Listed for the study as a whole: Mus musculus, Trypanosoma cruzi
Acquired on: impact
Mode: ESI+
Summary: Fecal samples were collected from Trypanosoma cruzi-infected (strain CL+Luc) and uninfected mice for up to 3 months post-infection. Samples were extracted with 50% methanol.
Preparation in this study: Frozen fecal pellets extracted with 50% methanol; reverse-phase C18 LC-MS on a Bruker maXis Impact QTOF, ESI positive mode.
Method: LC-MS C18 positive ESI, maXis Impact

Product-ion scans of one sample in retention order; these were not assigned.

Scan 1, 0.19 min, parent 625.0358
Product m/z    RA %
540.0062       10
622.0293       100
623.0322       18

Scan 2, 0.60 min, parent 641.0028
Product m/z    RA %
582.0200       13
601.9531       5
602.0226       100
603.0360       5
637.9717       6

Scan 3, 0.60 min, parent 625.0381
Product m/z    RA %
540.0063       11
622.0291       100
623.0319       19

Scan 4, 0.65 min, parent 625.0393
Product m/z    RA %
477.9886       4
540.0059       11
622.0291       100
623.0319       19

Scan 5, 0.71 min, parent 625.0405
Product m/z    RA %
540.0062       10
622.0291       100
623.0317       19

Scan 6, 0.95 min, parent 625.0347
Product m/z    RA %
540.0062       11
622.0293       100
623.0322       19

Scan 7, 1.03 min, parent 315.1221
Product m/z    RA %
105.0326       37
149.0600       100
150.0628       12

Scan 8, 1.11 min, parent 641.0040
Product m/z    RA %
455.9871       15
518.0060       8
540.0060       19
582.0051       13
602.0226       100
603.0256       21

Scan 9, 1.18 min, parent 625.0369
Product m/z    RA %
540.0054       11
622.0289       100
623.0312       20

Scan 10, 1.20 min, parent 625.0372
Product m/z    RA %
477.9892       4
540.0059       10
622.0289       100
623.0316       19

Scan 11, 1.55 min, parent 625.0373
Product m/z    RA %
540.0059       11
622.0289       100
623.0315       19

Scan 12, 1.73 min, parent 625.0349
Product m/z    RA %
477.9891       5
540.0058       11
622.0292       100
623.0318       19

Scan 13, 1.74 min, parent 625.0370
Product m/z    RA %
477.9887       4
540.0063       10
622.0290       100
623.0319       19

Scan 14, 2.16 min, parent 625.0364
Product m/z    RA %
477.9892       4
540.0060       10
622.0289       100
623.0316       20

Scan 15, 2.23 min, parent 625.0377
Product m/z    RA %
540.0062       11
622.0293       100
623.0322       19

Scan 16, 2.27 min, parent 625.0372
Product m/z    RA %
477.9889       4
540.0060       11
622.0289       100
623.0320       19

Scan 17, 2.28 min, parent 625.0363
Product m/z    RA %
477.9893       5
540.0062       11
558.0162       4
622.0289       100
623.0320       20

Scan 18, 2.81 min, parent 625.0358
Product m/z    RA %
540.0057       10
622.0293       100
623.0321       19

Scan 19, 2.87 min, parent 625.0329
Product m/z    RA %
540.0066       10
622.0292       100
623.0317       19

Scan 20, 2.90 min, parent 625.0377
Product m/z    RA %
477.9889       4
540.0059       11
622.0291       100
623.0320       19

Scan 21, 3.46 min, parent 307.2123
Product m/z    RA %
121.0151       8
135.0079       5
137.0116       9
153.0036       19
155.0206       47
156.0195       6
156.9987       8
170.9698       7
171.0142       100
172.0133       9
173.0117       7
189.0255       7
239.1194       6

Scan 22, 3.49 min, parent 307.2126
Product m/z    RA %
137.0088       13
153.0043       19
155.0193       34
156.0197       4
156.9993       9
171.0145       100
172.0135       10
173.0153       6
189.0335       4
214.9518       5
223.1193       10
239.1128       5

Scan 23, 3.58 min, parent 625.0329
Product m/z    RA %
477.9893       4
540.0057       11
622.0290       100
623.0320       19

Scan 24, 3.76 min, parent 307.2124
Product m/z    RA %
121.0128       5
137.0081       6
153.0043       13
154.0055       5
155.0193       34
157.0010       5
171.0148       100
172.0138       12
173.0146       5
223.1205       8
239.1151       7

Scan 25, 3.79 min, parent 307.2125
Product m/z    RA %
137.0080       10
139.0245       7
153.0046       15
155.0191       39
157.0149       5
171.0146       100
172.0137       8
173.0116       7
189.0259       4
223.1214       7
239.1122       4

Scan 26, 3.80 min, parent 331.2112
Product m/z    RA %
105.0327       21
137.0066       7
149.0593       97
150.0633       12
153.0039       16
155.0190       34
171.0134       85
172.0118       9
173.0088       6
223.1163       5
239.1143       10
329.1929       37
331.2078       100

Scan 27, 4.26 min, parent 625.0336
Product m/z    RA %
477.9897       5
540.0062       10
622.0295       100
623.0316       19

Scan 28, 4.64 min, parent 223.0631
Product m/z    RA %
174.9863       36
176.9816       58
194.9911       66
196.9767       28
207.0288       28
209.0111       100
211.0127       27

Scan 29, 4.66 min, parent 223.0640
Product m/z    RA %
91.0585        18
131.9762       10
155.9834       10
169.0339       33
171.0148       10
174.9844       16
176.9824       18
190.9976       17
194.9929       29
196.9799       15
209.0133       100

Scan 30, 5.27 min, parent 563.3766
Product m/z    RA %
184.0734       3
337.1075       3
561.3631       17
563.3773       100
